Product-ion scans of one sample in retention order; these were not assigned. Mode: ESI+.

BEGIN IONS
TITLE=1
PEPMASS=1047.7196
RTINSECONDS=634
1047.721 100
1045.255 19
1045.737 18
1044.723 18
1044.227 13
87.042 11
200.116 4
101.097 4
229.140 4
117.088 4
1024.214 4
661.437 4
99.080 3
995.192 3
1043.757 3
1046.154 3
233.180 3
856.623 3
937.634 3
1019.181 3
341.206 3
679.471 2
END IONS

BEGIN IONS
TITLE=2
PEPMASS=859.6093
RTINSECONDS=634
859.613 100
802.886 79
803.550 77
803.209 71
409.262 49
795.537 41
857.953 35
554.374 34
496.332 34
856.707 33
719.499 32
157.119 30
554.880 29
803.882 28
857.543 27
854.591 26
101.070 25
855.583 25
737.496 24
858.087 23
729.013 21
738.525 21
END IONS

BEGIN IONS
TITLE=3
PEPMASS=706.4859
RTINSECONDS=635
706.483 100
365.137 54
366.138 16
704.149 13
704.829 13
703.823 10
704.486 9
87.043 9
117.091 9
175.130 9
244.169 6
704.972 5
186.123 5
81.033 4
200.124 4
215.145 3
286.865 3
392.918 3
255.155 3
273.184 3
699.492 3
331.206 2
END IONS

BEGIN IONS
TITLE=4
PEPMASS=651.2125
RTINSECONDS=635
337.105 100
338.107 16
648.443 11
647.440 5
649.440 5
365.135 4
648.096 4
583.373 3
649.118 3
496.329 3
339.116 3
611.426 2
648.758 2
365.997 2
285.135 2
647.753 2
480.986 2
174.068 2
409.250 2
87.043 2
580.033 2
END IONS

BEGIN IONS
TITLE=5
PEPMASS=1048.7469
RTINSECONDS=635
1047.209 100
1046.706 77
1045.234 17
1044.725 14
1045.757 12
87.044 11
1046.267 6
1046.960 5
117.087 5
1024.719 4
1047.057 4
1047.125 4
487.315 4
1044.234 3
1024.194 3
1026.220 3
934.628 3
1045.111 3
157.088 3
203.127 3
706.843 2
994.684 2
END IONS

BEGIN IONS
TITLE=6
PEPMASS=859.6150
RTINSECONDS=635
859.621 100
802.884 59
803.227 54
467.317 48
496.338 46
803.554 45
380.242 35
583.390 32
803.887 28
853.569 27
670.460 26
363.918 26
574.365 25
525.854 24
233.176 23
525.351 23
856.599 22
389.267 22
447.292 22
854.628 20
409.266 20
583.893 20
END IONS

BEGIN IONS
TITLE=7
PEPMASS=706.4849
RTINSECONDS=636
706.484 100
365.135 51
704.837 18
704.146 11
366.137 9
704.474 7
215.145 7
87.044 6
233.174 5
186.124 4
175.130 4
703.810 4
704.974 4
267.182 4
703.437 4
244.178 3
255.158 3
273.191 2
247.831 2
306.207 2
447.296 2
226.950 2
END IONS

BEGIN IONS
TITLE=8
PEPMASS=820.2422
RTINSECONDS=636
816.063 100
816.572 80
803.223 71
818.568 47
820.239 45
87.045 31
817.064 30
786.039 28
802.858 27
802.907 24
583.393 23
787.030 22
818.266 22
817.690 21
818.677 21
233.176 21
117.090 20
705.473 20
815.946 20
537.350 19
198.086 19
433.288 19
END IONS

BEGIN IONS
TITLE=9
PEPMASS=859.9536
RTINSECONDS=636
803.223 100
859.951 55
803.565 49
802.881 42
795.559 34
737.510 28
496.332 28
409.262 25
612.422 23
447.297 18
853.590 18
858.079 18
389.254 18
796.547 18
233.176 17
99.083 16
371.242 16
563.846 16
857.932 16
858.238 16
525.857 15
87.044 15
END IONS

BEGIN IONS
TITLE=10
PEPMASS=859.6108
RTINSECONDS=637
859.610 100
803.231 63
803.556 50
99.081 43
795.541 38
641.943 29
804.558 28
737.508 26
467.313 25
87.040 23
802.882 22
302.706 22
447.298 22
857.651 22
186.124 21
496.316 21
853.601 21
554.377 19
856.957 19
621.423 19
459.015 18
467.352 17
END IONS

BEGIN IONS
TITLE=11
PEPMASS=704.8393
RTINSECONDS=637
365.135 100
366.142 19
87.043 15
186.122 10
117.089 10
244.165 9
699.485 8
273.186 7
325.210 6
702.509 6
371.231 6
445.277 6
657.309 5
175.130 5
389.250 5
567.357 5
647.264 5
233.175 5
363.927 5
583.413 5
606.764 5
679.467 5
END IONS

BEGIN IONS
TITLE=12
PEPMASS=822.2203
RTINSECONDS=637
822.221 100
820.570 76
802.878 53
803.222 49
803.555 37
820.240 36
819.570 19
803.904 19
818.232 15
798.062 15
99.080 15
819.136 14
341.182 13
203.130 13
787.544 13
559.508 10
806.214 10
819.917 10
820.692 10
818.601 10
707.428 10
778.520 10
END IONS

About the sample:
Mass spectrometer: maXis
This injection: run type: blank
Study: Danone fermentation study
